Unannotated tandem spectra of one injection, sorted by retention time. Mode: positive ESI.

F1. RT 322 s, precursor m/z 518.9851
89.063|103
102.067|223
124.081|372
130.046|124
131.071|116
133.089|1000
137.064|115
144.079|703
146.098|118
152.064|141
155.099|125
166.094|343
174.075|203
177.115|605
188.107|112
190.119|108
196.093|104
199.099|125
210.119|184
218.102|109
221.143|249
233.072|166
284.142|159
305.163|121
339.177|112
393.217|180
437.244|173
481.271|177

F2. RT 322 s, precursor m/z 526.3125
124.080|183
133.087|1000
138.036|189
144.080|364
146.099|222
152.064|390
160.051|185
166.092|793
174.075|185
177.116|636
188.107|196
196.090|259
210.118|183
218.103|362
221.141|221
227.108|210
233.072|348
240.112|179
254.147|249
393.215|261
479.258|173

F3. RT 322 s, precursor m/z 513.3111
55.902|104
102.071|706
104.848|87
120.082|132
124.081|463
133.088|1000
142.089|96
144.076|189
146.094|89
155.103|108
156.100|93
163.032|96
168.110|84
173.875|99
177.116|900
188.104|100
211.115|90
221.140|186
226.153|104
230.989|87
243.127|105
277.097|85
327.201|87
347.178|180
349.188|94
367.174|87
393.213|120
437.245|116
452.991|93
481.261|121
501.757|89

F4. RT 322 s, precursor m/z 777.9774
102.057|270
104.055|164
110.073|272
120.084|283
129.105|1000
130.109|161
133.088|372
136.078|550
144.080|237
149.077|352
157.097|196
166.089|201
169.100|184
183.115|230
185.097|174
186.126|180
187.074|180
187.147|406
197.131|213
200.146|156
201.127|140
215.143|351
223.159|177
229.121|172
240.139|183
244.099|151
260.111|481
261.112|144
261.163|191
300.122|283
304.120|150
373.199|378
401.173|146
402.251|142
411.155|145
725.938|149

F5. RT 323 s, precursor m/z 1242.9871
104.054|228
120.082|58
129.104|179
136.077|100
157.099|70
167.084|64
185.094|107
216.099|81
230.116|119
235.060|81
237.131|66
238.122|144
256.133|129
258.094|85
292.082|293
305.103|363
306.106|57
329.152|79
339.170|146
357.181|190
363.119|93
374.126|59
374.207|117
408.113|264
409.115|68
431.147|416
432.149|81
465.135|1000
466.137|254
467.132|178
467.229|107
485.241|317
486.244|88
536.172|527
537.177|146
538.171|91

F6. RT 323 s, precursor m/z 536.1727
102.068|219
113.060|150
120.080|203
124.083|202
133.087|1000
135.104|228
138.036|180
144.078|784
146.100|142
147.040|179
152.061|275
155.099|197
160.045|284
166.089|572
174.074|250
177.114|802
182.059|163
188.104|404
189.043|139
222.147|139
232.130|143
233.071|169
309.194|154
331.179|145
349.190|137
437.239|149
513.271|149
525.297|188

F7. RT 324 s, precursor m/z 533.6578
102.069|383
124.081|323
133.088|811
137.068|198
139.055|159
144.078|542
146.094|158
166.091|316
177.114|1000
188.104|429
189.038|112
196.091|154
199.095|129
209.097|119
221.140|521
227.113|105
232.127|110
305.166|130
309.192|182
375.210|130
437.234|238

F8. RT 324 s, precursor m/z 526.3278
102.070|505
115.079|71
124.081|336
133.088|1000
144.078|201
146.096|167
155.102|390
161.121|79
164.107|76
165.086|67
168.108|70
177.114|653
178.116|101
179.134|67
201.084|69
221.140|197
225.074|96
299.922|68
305.165|75
317.073|73
329.182|68
353.222|99
390.020|66
393.207|96
435.223|86
436.265|83
437.240|86
481.265|110

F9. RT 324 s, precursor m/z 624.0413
331.957|23
393.975|25
415.977|20
455.992|24
476.000|30
477.994|45
540.013|111
558.022|36
622.039|1000
624.042|23

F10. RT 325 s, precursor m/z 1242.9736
104.053|233
129.103|136
136.076|107
167.082|93
174.059|53
185.092|105
216.098|63
230.114|120
235.056|103
237.128|65
238.120|137
256.130|123
258.091|92
265.119|57
292.079|244
305.099|393
306.102|58
307.096|51
329.149|71
339.167|117
357.177|138
363.116|90
374.205|82
408.109|284
409.110|62
431.142|259
432.146|65
465.131|1000
466.133|211
467.128|190
467.226|156
485.238|287
486.239|65
536.168|455
537.171|134
538.166|82

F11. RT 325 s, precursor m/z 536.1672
89.061|77
102.068|341
103.071|64
111.073|113
113.036|62
124.081|216
131.073|125
133.087|1000
137.064|58
144.076|65
145.083|75
146.064|69
146.094|291
155.100|356
158.088|58
166.092|59
174.076|111
177.112|616
178.115|136
181.056|66
188.101|67
191.772|60
195.122|62
197.158|65
217.986|65
221.139|77
243.017|58
243.119|107
274.159|62
285.994|58
292.179|58
307.136|59
372.751|66
411.935|57
442.766|64
463.263|64

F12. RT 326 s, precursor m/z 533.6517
55.946|72
102.068|621
103.040|88
103.073|77
111.075|161
113.061|69
115.073|75
120.078|84
124.080|303
130.893|73
131.071|82
133.086|1000
139.075|73
144.077|71
146.095|370
147.109|94
155.100|380
156.105|82
164.105|84
168.106|86
175.099|163
177.113|435
178.116|117
190.119|84
196.089|86
199.108|72
212.046|69
221.138|204
226.904|68
251.080|69
319.034|81
327.206|129
350.176|79
353.173|71
371.220|90
529.854|70

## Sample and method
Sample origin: Homo sapiens
Instrument: maXis
Preparation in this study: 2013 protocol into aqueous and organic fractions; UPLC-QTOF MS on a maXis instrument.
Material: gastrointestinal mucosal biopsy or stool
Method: aqueous extract, maXis
Dataset: Human dataset
Tags: Human, Gastrointestinal tract
Accession: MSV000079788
